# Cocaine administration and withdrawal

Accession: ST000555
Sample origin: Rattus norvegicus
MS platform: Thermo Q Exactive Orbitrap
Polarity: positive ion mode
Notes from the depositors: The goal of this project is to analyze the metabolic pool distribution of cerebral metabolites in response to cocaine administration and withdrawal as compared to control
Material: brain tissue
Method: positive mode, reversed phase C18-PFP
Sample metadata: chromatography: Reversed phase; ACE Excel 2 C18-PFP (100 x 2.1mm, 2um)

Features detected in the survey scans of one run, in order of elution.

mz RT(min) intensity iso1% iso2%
642.5 2.94 1.7e5 - -
855.8 2.94 1.6e5 - -
244.0 2.94 1.0e7 12 -
246.1 2.94 1.0e7 9 1
641.9 2.94 3.3e5 14 -
876.9 2.94 3.2e5 - -
855.4 2.94 2.7e5 21 -
488.7 2.94 2.1e5 - -
749.7 2.94 1.9e5 44 -
877.7 2.95 2.4e6 - -
702.3 2.95 2.3e6 10 4
648.8 2.95 5.0e5 - -
585.4 2.95 4.8e5 21 10
196.1 2.95 3.2e5 - -
647.6 2.95 3.0e5 - -
197.2 2.95 2.6e5 - -
740.0 2.95 1.9e5 - -
432.2 2.96 4.4e5 23 -
701.7 2.96 1.7e5 - -
798.8 2.97 8.4e5 41 -
96.0 2.97 2.7e5 - -
599.6 2.97 3.0e6 - -
479.8 2.97 4.6e5 - -
638.6 2.98 3.9e5 21 15
723.9 2.98 1.9e5 54 -
511.0 2.99 1.9e5 12 -
591.7 2.99 1.8e5 - -
909.9 2.99 5.8e5 - -
682.9 3.00 1.6e6 - -
546.6 3.00 5.6e5 5 -
600.7 3.01 1.5e5 - -
682.2 3.01 1.5e5 - -
596.1 3.01 1.8e6 - -
794.3 3.01 8.7e5 - -
477.0 3.02 2.9e5 - -
786.4 3.02 2.0e5 33 -
590.3 3.02 1.8e5 - -
583.5 3.02 1.5e5 22 -
595.4 3.03 3.9e5 - -
214.1 3.03 2.3e5 21 -
743.4 3.03 1.8e5 - -
754.4 3.04 1.7e6 - -
679.4 3.04 1.3e6 - -
744.0 3.04 6.2e5 - -
558.2 3.04 4.7e5 - -
543.7 3.04 4.2e5 - -
237.1 3.04 2.6e5 13 -
753.8 3.04 2.3e5 - -
603.8 3.05 9.6e5 6 -
905.1 3.05 3.4e5 54 -
770.6 3.05 2.3e5 - -
673.6 3.05 1.6e5 32 -
767.6 3.06 1.0e6 7 6
639.8 3.06 5.3e5 - -
771.0 3.07 1.1e6 - -
959.1 3.07 4.3e5 - -
641.6 3.07 4.0e5 - -
616.9 3.07 2.1e5 - -
719.7 3.08 2.4e5 23 11
589.1 3.08 1.5e5 - -
736.2 3.08 4.2e5 16 -
476.3 3.09 4.1e5 26 6
736.0 3.09 3.2e5 - -
770.5 3.09 1.8e5 - -
651.0 3.10 1.5e5 56 -
761.5 3.11 2.5e6 - -
609.4 3.11 1.0e6 - -
813.6 3.11 5.3e5 - -
813.0 3.11 4.1e5 - -
753.7 3.12 5.1e5 - -
760.8 3.12 3.6e5 - -
732.3 3.12 2.5e5 28 -
828.8 3.12 1.8e5 27 14
732.6 3.13 2.5e5 25 -
376.1 3.13 2.5e5 22 -
855.2 3.14 1.0e6 10 -
684.4 3.14 9.6e5 11 -
160.1 3.14 4.5e5 15 -
727.1 3.14 3.0e5 - -
570.6 3.14 2.0e5 - -
234.1 3.14 2.8e6 10 2
217.1 3.14 1.5e6 13 -
139.2 3.14 6.7e5 9 -
811.2 3.14 5.3e5 - -
662.6 3.14 4.1e5 - -
855.8 3.14 3.7e5 - -
649.5 3.14 2.2e5 21 -
267.2 3.14 2.1e5 20 -
239.2 3.14 2.0e5 11 -
170.9 3.14 1.6e5 - -
758.0 3.15 1.8e6 - -
606.6 3.15 9.7e5 - -
96.0 3.15 3.3e5 - -
823.9 3.15 1.9e5 22 -
757.3 3.15 2.9e5 - -
894.7 3.15 2.7e5 - -
751.9 3.15 1.9e5 - -
716.3 3.16 6.0e5 11 -
895.0 3.16 4.5e5 - -
597.0 3.16 2.2e5 25 -
